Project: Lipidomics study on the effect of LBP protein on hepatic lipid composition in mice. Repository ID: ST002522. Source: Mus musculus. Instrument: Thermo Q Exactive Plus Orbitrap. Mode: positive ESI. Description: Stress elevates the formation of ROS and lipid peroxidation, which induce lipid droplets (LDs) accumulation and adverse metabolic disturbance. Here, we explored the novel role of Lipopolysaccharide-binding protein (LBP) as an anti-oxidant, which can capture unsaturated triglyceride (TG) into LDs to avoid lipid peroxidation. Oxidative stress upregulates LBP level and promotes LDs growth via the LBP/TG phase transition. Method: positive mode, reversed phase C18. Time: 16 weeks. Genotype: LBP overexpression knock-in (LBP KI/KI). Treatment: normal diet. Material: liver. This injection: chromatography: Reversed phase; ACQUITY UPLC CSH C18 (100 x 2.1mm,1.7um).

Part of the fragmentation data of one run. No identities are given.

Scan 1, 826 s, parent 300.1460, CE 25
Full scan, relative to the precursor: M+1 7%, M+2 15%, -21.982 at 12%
75.034 | 1
89.061 | 2
100.016 | 1
106.067 | 1
133.087 | 2
265.182 | 1
265.218 | 2
283.178 | 2
300.146 | 100

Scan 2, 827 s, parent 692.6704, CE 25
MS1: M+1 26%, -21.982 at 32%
252.269 | 8
264.270 | 100
282.281 | 13
612.611 | 9
630.621 | 39

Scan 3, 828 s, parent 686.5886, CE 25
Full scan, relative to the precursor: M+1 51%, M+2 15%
91.059 | 3
111.950 | 2
161.997 | 2
168.017 | 3
225.042 | 5
239.096 | 8
241.093 | 3
285.011 | 3
287.008 | 3
299.061 | 4
353.907 | 3
355.071 | 8
356.072 | 3
357.069 | 8
359.031 | 11
360.029 | 7
361.028 | 16
429.087 | 6
430.094 | 3
431.089 | 14
686.585 | 100

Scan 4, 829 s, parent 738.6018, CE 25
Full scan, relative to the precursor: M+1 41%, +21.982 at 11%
670.614 | 100

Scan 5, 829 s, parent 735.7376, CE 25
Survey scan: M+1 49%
88.113 | 100
264.270 | 7

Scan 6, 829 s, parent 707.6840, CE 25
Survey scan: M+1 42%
108.126 | 44
264.269 | 100
276.015 | 45
615.886 | 48

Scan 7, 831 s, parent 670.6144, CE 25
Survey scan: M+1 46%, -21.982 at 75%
167.645 | 1
670.614 | 100

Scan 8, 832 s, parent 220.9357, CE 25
90.978 | 100
175.113 | 5

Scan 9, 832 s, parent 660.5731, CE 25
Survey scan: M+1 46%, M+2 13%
89.060 | 13
110.920 | 7
133.087 | 10
169.825 | 7
229.975 | 7
435.421 | 7
660.570 | 100

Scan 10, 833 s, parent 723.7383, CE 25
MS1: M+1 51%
102.129 | 100
264.268 | 9

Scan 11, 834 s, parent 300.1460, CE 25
75.034 | 1
89.060 | 2
95.086 | 1
109.102 | 1
110.926 | 1
133.086 | 1
168.025 | 2
222.095 | 1
265.181 | 2
265.216 | 2
283.177 | 1
300.146 | 100

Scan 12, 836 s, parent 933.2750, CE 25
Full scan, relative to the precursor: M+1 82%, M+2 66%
197.206 | 100
205.793 | 86
328.901 | 80
477.230 | 77

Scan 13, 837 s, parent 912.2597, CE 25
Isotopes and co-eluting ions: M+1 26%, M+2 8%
81.110 | 22
84.070 | 18
90.919 | 22
91.059 | 50
93.055 | 23
167.056 | 34
225.044 | 22
227.042 | 27
239.096 | 62
240.097 | 48
241.095 | 58
287.010 | 26
299.064 | 46
301.061 | 58
302.064 | 29
303.060 | 53
335.220 | 100
355.072 | 34
356.073 | 41
357.070 | 79
358.069 | 65
359.072 | 36
360.031 | 65
361.028 | 91
362.029 | 52
363.027 | 26
378.301 | 22
431.090 | 46
432.090 | 48
433.088 | 72
453.960 | 22
629.475 | 62
648.326 | 23
655.495 | 57
661.204 | 24
817.131 | 25

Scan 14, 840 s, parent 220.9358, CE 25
90.978 | 100

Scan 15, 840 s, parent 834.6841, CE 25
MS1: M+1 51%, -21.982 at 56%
184.075 | 2
208.000 | 1
230.219 | 1
299.061 | 1
355.073 | 1
445.667 | 1
801.653 | 1
834.683 | 100

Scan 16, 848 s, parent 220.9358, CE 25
90.978 | 100
203.108 | 4

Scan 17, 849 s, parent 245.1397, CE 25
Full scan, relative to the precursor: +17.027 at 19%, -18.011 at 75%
81.071 | 15
83.086 | 27
93.071 | 10
95.086 | 12
97.102 | 43
107.086 | 13
111.081 | 13
121.102 | 11
125.060 | 8
125.097 | 86
129.056 | 7
131.975 | 8
133.103 | 9
135.081 | 11
135.118 | 12
139.076 | 8
143.072 | 9
147.118 | 10
153.092 | 12
171.102 | 9
175.097 | 7
185.082 | 9
189.113 | 85
203.130 | 13
221.244 | 6
227.129 | 22
245.138 | 100

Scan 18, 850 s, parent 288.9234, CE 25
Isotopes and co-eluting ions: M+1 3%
90.978 | 100
220.936 | 50

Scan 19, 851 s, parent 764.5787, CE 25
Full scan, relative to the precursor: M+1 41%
102.129 | 100
764.589 | 4

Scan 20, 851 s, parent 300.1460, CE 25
75.035 | 1
89.061 | 2
109.030 | 1
118.040 | 1
133.087 | 2
144.878 | 1
180.150 | 1
240.203 | 1
264.245 | 1
265.181 | 3
283.178 | 1
300.146 | 100

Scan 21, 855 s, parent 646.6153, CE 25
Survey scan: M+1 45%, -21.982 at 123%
178.957 | 1
303.989 | 1
377.007 | 1
398.367 | 1
646.614 | 100

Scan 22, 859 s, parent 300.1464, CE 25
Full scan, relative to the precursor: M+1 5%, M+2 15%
75.034 | 1
89.060 | 2
100.933 | 1
106.066 | 1
109.102 | 1
110.923 | 1
133.086 | 2
230.013 | 1
232.747 | 1
247.169 | 1
265.182 | 2
265.217 | 2
300.146 | 100

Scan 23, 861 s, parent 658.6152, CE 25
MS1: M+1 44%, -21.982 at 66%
658.353 | 1
658.405 | 1
658.614 | 100
658.877 | 1

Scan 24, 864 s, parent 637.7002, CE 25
102.129 | 43
250.254 | 11
251.258 | 7
252.270 | 10
253.273 | 7
264.270 | 100
265.273 | 77
282.280 | 15
283.284 | 11
536.576 | 5
601.613 | 8
619.625 | 25

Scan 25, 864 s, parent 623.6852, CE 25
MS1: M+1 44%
88.113 | 100
536.578 | 47

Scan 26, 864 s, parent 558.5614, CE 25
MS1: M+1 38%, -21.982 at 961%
90.978 | 1
110.923 | 1
123.083 | 1
138.184 | 1
168.024 | 1
209.817 | 1
226.753 | 3
438.109 | 1
558.561 | 100

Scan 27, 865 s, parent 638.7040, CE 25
102.129 | 93
103.132 | 15
121.101 | 5
250.254 | 8
251.258 | 10
253.272 | 7
264.270 | 55
265.273 | 100
266.277 | 35
282.280 | 8
283.283 | 10
284.286 | 4
339.290 | 13
476.143 | 4
537.580 | 14
590.617 | 5
602.619 | 9
603.533 | 12
620.627 | 25
620.732 | 4

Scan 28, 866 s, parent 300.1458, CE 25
75.039 | 1
83.086 | 1
89.060 | 3
91.050 | 1
132.893 | 1
144.881 | 1
265.180 | 2
283.178 | 2
300.146 | 100

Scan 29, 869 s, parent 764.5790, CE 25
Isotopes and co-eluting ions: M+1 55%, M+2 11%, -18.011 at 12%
102.129 | 100

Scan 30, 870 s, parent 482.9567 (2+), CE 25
89.061 | 6
133.087 | 8
140.144 | 34
283.175 | 10
413.387 | 5
482.956 | 41
825.767 | 100

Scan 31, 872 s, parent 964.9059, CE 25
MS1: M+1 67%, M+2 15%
140.144 | 33
168.030 | 6
351.677 | 6
825.769 | 44
964.910 | 100

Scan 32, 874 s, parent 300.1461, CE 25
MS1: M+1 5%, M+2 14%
75.034 | 1
81.071 | 2
89.060 | 2
125.097 | 1
133.086 | 2
144.881 | 1
183.988 | 1
216.950 | 1
224.747 | 1
247.170 | 1
265.182 | 1
283.183 | 2
300.146 | 100

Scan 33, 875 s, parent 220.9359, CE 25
90.978 | 100
175.113 | 5

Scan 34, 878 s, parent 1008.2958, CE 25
168.026 | 64
210.782 | 65
229.135 | 100
543.076 | 64
712.319 | 66
712.461 | 67
774.637 | 71
904.398 | 65

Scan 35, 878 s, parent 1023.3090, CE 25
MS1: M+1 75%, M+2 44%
117.906 | 85
147.043 | 86
230.239 | 98
460.504 | 97
836.487 | 94
849.432 | 100

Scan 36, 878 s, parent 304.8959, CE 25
90.978 | 100
236.908 | 6

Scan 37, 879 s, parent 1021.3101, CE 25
77.921 | 61
91.090 | 63
164.992 | 77
229.865 | 100
285.864 | 73
647.454 | 91
685.278 | 69
709.328 | 69

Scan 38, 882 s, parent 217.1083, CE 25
80.949 | 95
89.060 | 4
90.978 | 29
97.066 | 4
111.045 | 28
125.060 | 4
129.055 | 8
133.102 | 6
143.071 | 18
147.118 | 4
155.071 | 45
173.082 | 43
199.097 | 7
217.106 | 100

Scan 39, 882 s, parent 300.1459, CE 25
75.034 | 2
89.060 | 2
95.087 | 1
109.103 | 2
164.811 | 1
234.963 | 2
247.173 | 1
283.177 | 2
300.146 | 100

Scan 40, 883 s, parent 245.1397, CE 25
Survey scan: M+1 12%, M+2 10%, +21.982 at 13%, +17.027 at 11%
81.071 | 10
83.086 | 19
90.978 | 7
97.102 | 44
107.086 | 15
109.102 | 10
111.046 | 6
111.081 | 14
113.965 | 7
119.086 | 11
121.102 | 7
125.060 | 8
125.097 | 88
129.092 | 6
133.101 | 9
135.081 | 13
139.076 | 7
142.084 | 6
143.107 | 10
147.116 | 8
153.092 | 9
157.087 | 11
161.133 | 10
163.148 | 7
167.072 | 8
171.102 | 14
175.097 | 10
175.149 | 9
185.082 | 9
188.237 | 7
189.113 | 83
189.166 | 7
203.128 | 11
227.129 | 19
227.182 | 6
245.138 | 100
